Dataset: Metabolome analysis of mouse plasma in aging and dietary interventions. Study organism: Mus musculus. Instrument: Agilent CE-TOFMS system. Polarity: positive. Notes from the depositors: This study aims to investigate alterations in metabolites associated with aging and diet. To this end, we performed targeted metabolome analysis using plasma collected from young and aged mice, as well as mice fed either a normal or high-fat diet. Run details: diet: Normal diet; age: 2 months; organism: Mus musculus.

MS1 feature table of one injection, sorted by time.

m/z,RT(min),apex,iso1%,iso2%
67.021,9.51,3.1e3,-,-
97.171,9.53,8.4e3,-,-
66.973,9.55,3.2e3,-,-
107.069,9.57,3.7e3,-,-
182.033,9.57,2.5e3,-,-
66.592,9.58,4.8e3,-,-
457.353,9.58,2.9e3,-,-
425.213,9.59,7.1e3,-,-
67.342,9.61,2.7e3,-,-
67.379,9.64,2.5e3,-,-
107.073,9.66,3.8e3,-,-
67.219,9.67,2.8e3,-,-
67.238,9.68,2.8e3,-,-
162.991,9.70,3.4e3,-,-
83.149,9.71,2.9e3,-,-
67.446,9.77,2.5e3,-,-
66.691,9.81,4.1e3,-,-
87.080,9.81,2.7e3,-,-
425.219,9.84,6.6e3,-,-
66.230,9.85,9.8e3,-,-
66.916,9.85,3.4e3,-,-
83.150,9.86,2.9e3,-,-
66.898,9.88,3.5e3,-,-
66.870,9.88,3.4e3,-,-
107.069,9.90,3.7e3,-,-
162.991,9.91,4.0e3,-,-
165.059,9.91,3.2e3,-,-
74.136,9.91,2.5e3,-,-
425.213,9.93,6.3e3,-,-
135.002,9.93,5.0e3,-,-
457.346,9.93,2.8e3,-,-
182.033,9.94,2.6e3,-,-
67.190,9.95,3.1e3,-,-
107.072,9.97,4.0e3,-,-
297.245,9.97,2.5e3,-,-
66.700,9.98,4.3e3,-,-
425.220,9.99,6.5e3,-,-
62.061,10.04,5.8e3,-,-
97.216,10.04,5.1e3,-,-
165.063,10.04,3.7e3,-,-
